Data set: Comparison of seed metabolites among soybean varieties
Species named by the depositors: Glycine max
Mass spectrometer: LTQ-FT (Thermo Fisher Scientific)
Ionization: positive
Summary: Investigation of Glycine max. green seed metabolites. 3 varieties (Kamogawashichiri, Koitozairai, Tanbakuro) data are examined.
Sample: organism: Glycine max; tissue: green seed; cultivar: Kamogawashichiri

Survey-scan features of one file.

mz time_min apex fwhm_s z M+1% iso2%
216.557 21.62 1.0e3 9 - - -
380.025 21.62 9.9e2 35 - - -
609.266 21.66 1.9e3 112 - - -
810.828 21.66 1.4e3 49 - - -
810.349 21.66 1.4e3 27 - - -
433.139 21.66 1.3e3 9 - - -
711.214 21.69 7.0e3 7 - - -
1123.678 21.73 4.0e3 137 - - -
720.270 21.73 2.2e3 7 - - -
1102.752 21.73 1.2e3 93 - - -
1140.619 21.73 9.1e2 26 - - -
810.395 21.78 1.7e3 21 - - -
266.232 21.78 1.4e3 25 - - -
1010.446 21.87 3.3e3 13 - - -
379.038 21.87 2.9e3 65 1 31 -
551.352 21.87 2.2e3 32 2 76 -
810.963 21.87 1.6e3 56 2 63 -
460.197 21.87 1.5e3 18 - - -
810.942 21.87 1.5e3 73 - - -
460.219 21.87 1.2e3 16 - - -
378.016 21.91 2.3e3 25 - - -
469.354 21.91 2.2e3 46 - - -
1139.654 21.95 5.9e3 86 - - -
609.307 21.95 2.4e3 98 1 28 -
1146.757 21.95 1.1e3 21 - - -
379.030 21.95 8.7e2 67 - - -
495.114 22.00 2.5e3 10 - - -
512.140 22.00 2.3e3 10 - - -
381.036 22.00 1.7e3 70 - - -
254.066 22.00 1.6e3 10 - - -
541.281 22.00 1.2e3 16 - - -
811.328 22.00 8.5e2 26 - - -
503.118 22.04 4.5e3 10 - - -
665.282 22.08 6.0e3 8 - - -
457.207 22.08 6.0e3 11 - - -
639.128 22.08 3.6e3 13 1 31 -
639.187 22.08 2.6e3 11 - - -
639.100 22.08 2.6e3 13 - - -
656.124 22.08 1.1e3 11 - - -
1121.730 22.08 1.0e3 21 - - -
657.196 22.08 9.9e2 18 - - -
559.352 22.08 8.7e2 24 - - -
639.174 22.13 3.7e3 13 - - -
976.364 22.13 2.5e3 13 - - -
610.233 22.13 1.2e3 47 - - -
405.203 22.13 8.7e2 24 - - -
469.354 22.17 2.4e3 38 1 31 -
377.042 22.17 1.7e3 18 - - -
505.134 22.22 5.8e3 11 - - -
912.351 22.22 3.5e3 11 - - -
378.016 22.22 2.6e3 27 - - -
748.264 22.26 5.6e3 19 1 29 -
378.044 22.26 2.0e3 13 - - -
1139.744 22.26 1.0e3 26 - - -
1137.532 22.31 3.8e3 8 - - -
1118.690 22.31 3.6e3 53 - - -
654.240 22.31 3.4e3 16 - - -
684.218 22.31 2.7e3 11 - - -
378.041 22.31 2.6e3 54 - - -
1118.781 22.31 2.0e3 16 - - -
1139.614 22.31 1.2e3 45 - - -
610.259 22.31 1.2e3 81 - - -
378.051 22.31 9.8e2 69 - - -
626.172 22.35 5.0e3 14 - - -
1118.859 22.35 1.3e3 46 - - -
810.851 22.35 1.3e3 56 - - -
609.242 22.35 1.2e3 77 - - -
609.171 22.35 1.1e3 16 - - -
1140.657 22.40 4.1e3 73 1 51 -
198.185 22.40 1.4e3 40 - - -
980.659 22.40 1.1e3 30 - - -
378.046 22.40 1.1e3 25 - - -
435.129 22.44 6.5e3 27 - - -
637.213 22.44 3.0e3 14 - - -
810.462 22.44 1.7e3 27 - - -
810.397 22.44 1.5e3 32 - - -
541.282 22.44 1.4e3 22 - - -
1494.774 22.44 1.4e3 38 - - -
380.023 22.44 1.1e3 50 - - -
1132.744 22.44 1.0e3 37 - - -
811.374 22.44 9.7e2 70 - - -
625.276 22.49 5.3e3 93 1 25 -
365.196 22.49 4.0e3 11 - - -
811.919 22.49 3.3e3 39 - - -
188.017 22.49 1.3e3 22 - - -
1140.619 22.49 1.1e3 16 - - -
624.229 22.53 8.3e3 14 1 36 -
785.177 22.53 1.6e3 16 - - -
1101.532 22.53 1.5e3 89 1 67 -
980.875 22.53 1.2e3 11 - - -
784.510 22.53 1.1e3 19 - - -
625.290 22.53 1.1e3 27 - - -
966.370 22.53 1.1e3 19 - - -
625.247 22.53 1.0e3 32 - - -
785.134 22.53 9.3e2 22 - - -
380.013 22.53 8.8e2 22 - - -
980.188 22.58 4.7e3 30 - - -
609.255 22.58 3.4e3 93 - - -
609.295 22.58 3.0e3 102 - - -
540.613 22.58 1.8e3 64 - - -
785.753 22.58 1.8e3 40 - - -
784.933 22.58 1.2e3 16 - - -
376.054 22.58 8.6e2 56 - - -
774.151 22.63 2.4e3 19 - - -
376.018 22.63 2.0e3 20 - - -
624.201 22.63 1.3e3 14 - - -
980.723 22.63 1.1e3 14 - - -
579.135 22.67 6.1e3 16 - - -
718.254 22.67 2.2e3 16 - - -
304.634 22.67 1.7e3 86 - - -
773.374 22.67 1.5e3 24 - - -
580.139 22.71 4.4e3 16 - - -
1124.680 22.71 2.6e3 151 - - -
1118.815 22.71 2.2e3 100 1 92 -
609.229 22.71 1.5e3 61 - - -
441.252 22.75 8.1e3 10 - - -
423.211 22.75 3.6e3 10 - - -
1118.777 22.75 2.7e3 20 1 60 -
1078.280 22.75 2.4e3 12 - - -
1101.578 22.75 2.2e3 23 - - -
773.308 22.75 1.7e3 26 - - -
1102.619 22.75 1.6e3 24 - - -
773.289 22.75 1.1e3 39 - - -
395.191 22.79 8.1e3 10 - - -
657.178 22.79 5.3e3 15 1 49 -
380.038 22.79 2.0e3 48 - - -
1146.753 22.79 1.9e3 19 - - -
249.206 22.79 1.8e3 42 - - -
304.641 22.79 1.7e3 85 - - -
773.393 22.79 1.2e3 20 - - -
1102.798 22.79 1.1e3 31 - - -
433.105 22.83 4.2e3 19 - - -
379.039 22.83 3.8e3 57 - - -
657.208 22.83 3.1e3 17 - - -
391.284 22.83 2.3e3 31 - - -
415.097 22.83 1.7e3 14 - - -
656.153 22.88 6.9e3 12 - - -
1140.228 22.88 5.1e3 10 - - -
656.202 22.88 4.5e3 12 - - -
639.175 22.88 4.5e3 12 - - -
656.123 22.88 4.4e3 10 1 50 -
656.163 22.88 4.3e3 12 - - -
656.139 22.88 3.2e3 12 - - -
656.211 22.88 3.2e3 12 - - -
1139.977 22.88 2.7e3 12 - - -
785.553 22.92 3.3e3 46 - - -
773.506 22.92 1.6e3 63 - - -
259.552 22.96 7.5e3 6 - - -
967.185 22.96 5.2e3 14 - - -
966.218 22.96 1.5e3 22 - - -
378.015 22.99 2.7e3 41 - - -
377.041 22.99 2.5e3 48 - - -
1102.622 22.99 1.7e3 12 - - -
1054.246 23.02 4.4e3 14 - - -
1127.127 23.02 2.8e3 14 - - -
1037.262 23.02 2.7e3 12 - - -
259.560 23.06 5.5e3 12 - - -
259.562 23.06 5.3e3 12 - - -
259.546 23.06 5.1e3 14 - - -
259.544 23.06 4.4e3 12 - - -
259.564 23.06 3.9e3 10 - - -
173.034 23.06 3.5e3 12 - - -
591.134 23.06 3.3e3 14 - - -
173.035 23.06 3.3e3 10 - - -
1127.391 23.06 3.1e3 12 - - -
173.037 23.06 2.6e3 8 - - -
609.130 23.06 2.3e3 12 - - -
1037.114 23.09 7.8e3 10 1 61 -
609.159 23.09 4.8e3 12 - - -
259.548 23.09 4.1e3 10 - - -
627.154 23.09 3.3e3 10 - - -
609.171 23.09 3.0e3 16 - - -
1127.169 23.09 2.9e3 10 - - -
173.038 23.09 2.9e3 12 - - -
173.038 23.09 1.4e3 14 - - -
519.000 23.09 1.3e3 14 - - -
536.140 23.12 4.1e3 14 - - -
1217.284 23.12 3.6e3 16 - - -
1127.082 23.12 3.3e3 10 - - -
519.022 23.12 2.5e3 19 - - -
266.232 23.12 2.3e3 83 - - -
810.444 23.12 2.1e3 21 - - -
626.146 23.16 3.0e3 14 - - -
906.780 23.19 4.9e3 10 - - -
1139.653 23.19 4.4e3 11 - - -
378.016 23.23 2.6e3 16 - - -
235.173 23.23 1.7e3 8 - - -
378.039 23.26 3.0e3 11 - - -
596.170 23.30 6.2e3 10 - - -
376.018 23.30 2.4e3 25 - - -
1004.601 23.37 8.0e3 10 - - -
900.294 23.37 7.0e3 10 - - -
376.042 23.37 5.4e3 22 - - -
773.867 23.40 5.5e3 11 - - -
966.026 23.40 4.2e3 11 - - -
1111.184 23.43 7.9e3 10 - - -
483.218 23.43 6.2e3 13 - - -
784.467 23.43 5.9e3 22 - - -
967.057 23.43 5.3e3 15 - - -
392.467 23.43 4.7e3 14 - - -
784.491 23.43 4.3e3 26 - - -
235.177 23.43 3.5e3 22 - - -
966.052 23.46 8.3e3 13 2 135 -
386.766 23.46 8.0e3 9 - - -
784.890 23.46 7.9e3 11 - - -
386.670 23.46 7.8e3 16 - - -
967.228 23.46 6.9e3 10 - - -
773.993 23.46 6.7e3 13 - - -
966.808 23.46 6.6e3 11 - - -
625.276 23.46 6.6e3 261 - - -
772.922 23.46 6.5e3 11 3 84 -
483.203 23.46 6.5e3 13 - - -
386.570 23.46 4.9e3 12 - - -
967.253 23.49 6.4e3 20 - - -
784.399 23.49 3.8e3 20 3 212 -
865.336 23.53 5.8e3 10 - - -
865.535 23.53 5.4e3 10 - - -
865.623 23.53 4.1e3 10 - - -
378.025 23.53 3.1e3 12 - - -
1081.657 23.56 3.4e3 8 - - -
1096.242 23.59 7.6e3 8 - - -
609.298 23.59 5.7e3 12 - - -
376.028 23.59 4.0e3 27 - - -
1494.758 23.63 5.7e3 28 - - -
461.202 23.63 4.2e3 13 - - -
877.373 23.67 6.5e3 10 - - -
376.018 23.67 2.5e3 8 - - -
966.155 23.74 4.3e3 21 - - -
966.225 23.74 3.7e3 15 - - -
535.217 23.78 7.3e3 11 - - -
1008.499 23.82 7.5e3 13 2 190 -
806.950 23.82 6.7e3 15 3 138 -
1009.358 23.82 6.5e3 13 - - -
807.680 23.82 6.0e3 10 3 77 -
807.704 23.82 5.8e3 15 - - -
807.880 23.82 5.2e3 8 - - -
806.905 23.82 5.2e3 15 1 46 -
403.674 23.82 4.9e3 10 - - -
806.880 23.82 4.1e3 6 3 169 -
504.339 23.82 3.8e3 21 - - -
1344.612 23.85 8.2e3 10 3 125 -
539.619 23.85 7.5e3 10 - - -
1009.319 23.85 5.4e3 10 3 99 -
1008.529 23.85 5.4e3 13 3 103 -
504.464 23.85 4.1e3 10 - - -
403.774 23.85 3.8e3 17 - - -
504.589 23.85 2.7e3 19 - - -
1008.820 23.88 7.2e3 12 3 137 -
1009.108 23.88 5.0e3 19 - - -
504.473 23.88 4.6e3 15 - - -
403.780 23.88 3.5e3 19 - - -
379.039 23.88 3.4e3 224 - - -
1345.610 23.91 6.4e3 15 - - -
806.995 23.91 3.2e3 8 - - -
378.041 23.91 2.8e3 19 - - -
1091.564 23.95 6.0e3 13 - - -
943.528 23.98 5.1e3 9 - - -
609.307 23.98 3.4e3 242 - - -
376.018 23.98 3.0e3 25 - - -
1338.719 23.98 1.6e3 9 - - -
1121.574 24.02 5.7e3 7 - - -
807.861 24.06 1.3e3 22 - - -
810.350 24.10 1.7e3 62 - - -
1101.548 24.13 7.1e3 11 1 67 -
377.041 24.13 2.6e3 24 - - -
235.177 24.17 2.4e3 44 - - -
249.206 24.17 1.8e3 25 - - -
807.240 24.17 1.6e3 20 - - -
609.229 24.17 1.4e3 47 - - -
811.375 24.21 1.7e3 27 - - -
808.149 24.21 1.6e3 10 - - -
235.173 24.21 1.5e3 36 - - -
1331.594 24.26 5.7e3 13 1 103 -
666.267 24.26 4.2e3 8 - - -
810.849 24.26 1.8e3 18 - - -
1101.605 24.26 1.8e3 21 - - -
380.022 24.26 1.8e3 47 - - -
945.508 24.30 4.9e3 10 - - -
376.019 24.34 2.3e3 25 - - -
236.184 24.34 2.2e3 16 - - -
966.224 24.34 1.3e3 24 - - -
594.278 24.39 6.2e3 14 - - -
773.105 24.39 1.5e3 40 - - -
1009.391 24.39 1.4e3 38 - - -
551.854 24.39 1.2e3 30 - - -
784.782 24.39 8.9e2 24 - - -
1335.623 24.43 3.4e3 48 - - -
1118.776 24.43 2.0e3 40 - - -
610.298 24.43 1.0e3 62 - - -
981.191 24.48 2.8e3 25 - - -
1337.635 24.48 2.0e3 19 - - -
806.926 24.48 1.5e3 22 - - -
1494.734 24.52 2.2e3 17 - - -
810.894 24.52 1.5e3 62 - - -
554.151 24.57 5.0e3 11 - - -
610.268 24.57 1.1e3 32 - - -
1102.639 24.57 9.6e2 14 - - -
1305.615 24.62 2.6e3 24 - - -
1008.679 24.62 1.8e3 35 - - -
540.946 24.66 1.8e3 22 - - -
1008.931 24.66 1.4e3 22 - - -
784.978 24.66 1.1e3 19 - - -
378.009 24.66 9.1e2 19 - - -
695.219 24.71 7.3e3 11 - - -
625.296 24.71 3.5e3 16 - - -
609.267 24.75 1.9e3 84 - - -
1191.581 24.80 4.9e3 10 - - -
980.187 24.80 1.8e3 40 - - -
224.186 24.84 4.1e3 10 - - -
545.774 24.84 3.0e3 13 - - -
545.763 24.84 2.2e3 10 - - -
376.018 24.84 2.0e3 15 - - -
507.096 24.84 1.7e3 10 - - -
524.120 24.84 1.6e3 15 - - -
224.188 24.84 1.6e3 10 - - -
1093.624 24.84 1.3e3 13 - - -
1118.549 24.84 1.3e3 64 - - -
609.242 24.84 1.3e3 107 - - -
266.233 24.88 1.5e3 10 - - -
507.089 24.88 1.0e3 13 - - -
236.184 24.92 2.2e3 64 - - -
1124.680 24.92 2.1e3 84 - - -
304.634 24.92 1.7e3 107 - - -
966.473 24.92 1.2e3 37 - - -
1139.613 24.92 1.1e3 64 - - -
188.018 24.92 1.0e3 13 - - -
505.134 24.97 6.6e3 13 - - -
506.138 24.97 3.8e3 10 - - -
773.357 24.97 2.4e3 27 - - -
811.444 24.97 1.1e3 35 - - -
378.016 25.01 2.7e3 71 - - -
1119.691 25.01 1.9e3 183 - - -
377.042 25.01 1.6e3 19 - - -
380.042 25.01 9.1e2 21 - - -
540.612 25.05 3.5e3 14 - - -
1103.570 25.05 1.1e3 51 - - -
610.233 25.05 9.4e2 73 - - -
378.038 25.10 4.2e3 24 - - -
610.259 25.10 1.5e3 104 - - -
610.247 25.10 1.1e3 24 - - -
973.502 25.15 2.1e3 16 - - -
249.206 25.15 1.8e3 75 - - -
1119.820 25.15 1.1e3 64 - - -
379.047 25.15 8.8e2 34 - - -
1120.731 25.20 3.6e3 195 - - -
1101.788 25.20 1.9e3 70 - - -
1119.780 25.20 1.8e3 80 - - -
1123.709 25.20 1.2e3 56 - - -
376.019 25.24 2.7e3 85 - - -
810.851 25.24 1.2e3 34 - - -
611.288 25.24 1.1e3 16 - - -
391.287 25.24 1.0e3 24 - - -
1305.617 25.24 1.0e3 13 - - -
540.947 25.28 2.8e3 50 - - -
551.352 25.28 1.9e3 147 2 91 -
266.233 25.28 1.4e3 33 - - -
1075.493 25.37 5.0e3 13 1 55 -
1075.413 25.37 2.8e3 13 - - -
378.016 25.37 2.6e3 22 - - -
810.395 25.37 1.7e3 18 2 116 -
811.325 25.42 1.1e3 21 - - -
1102.537 25.42 9.9e2 41 - - -
1178.570 25.46 1.6e3 19 - - -
981.441 25.46 1.3e3 30 - - -
959.523 25.50 3.0e3 14 - - -
810.943 25.50 1.9e3 133 - - -
405.197 25.50 1.1e3 38 - - -
698.325 25.55 7.3e3 14 2 63 -
975.519 25.55 6.2e3 19 1 69 -
1396.151 25.55 4.5e3 17 2 230 -
1091.566 25.55 2.5e3 30 1 90 -
807.974 25.55 1.5e3 35 - - -
289.092 25.55 1.4e3 19 - - -
698.293 25.55 1.3e3 14 - - -
376.053 25.55 1.2e3 33 - - -
1107.527 25.55 1.2e3 19 - - -
1395.515 25.59 2.4e3 17 - - -
967.186 25.59 1.7e3 32 - - -
698.347 25.59 9.7e2 19 - - -
1101.576 25.65 1.6e3 171 - - -
1118.777 25.69 1.8e3 33 - - -
811.446 25.69 1.2e3 22 - - -
470.358 25.69 1.1e3 22 - - -
1379.650 25.74 3.2e3 19 - - -
810.872 25.74 2.5e3 207 - - -
378.015 25.74 2.5e3 42 - - -
224.186 25.78 1.3e3 52 - - -
1124.714 25.78 9.4e2 22 - - -
1075.571 25.83 4.9e3 14 - - -
266.232 25.83 2.0e3 50 - - -
810.896 25.83 1.7e3 34 - - -
405.448 25.83 9.1e2 25 - - -
363.655 25.87 7.6e3 11 - - -
735.842 25.87 7.0e3 11 2 80 -
363.664 25.87 6.9e3 11 - - -
363.915 25.87 5.7e3 11 - - -
1045.560 25.87 5.5e3 11 1 61 -
363.906 25.87 4.6e3 11 - - -
363.911 25.87 3.4e3 11 - - -
378.040 25.87 3.3e3 55 - - -
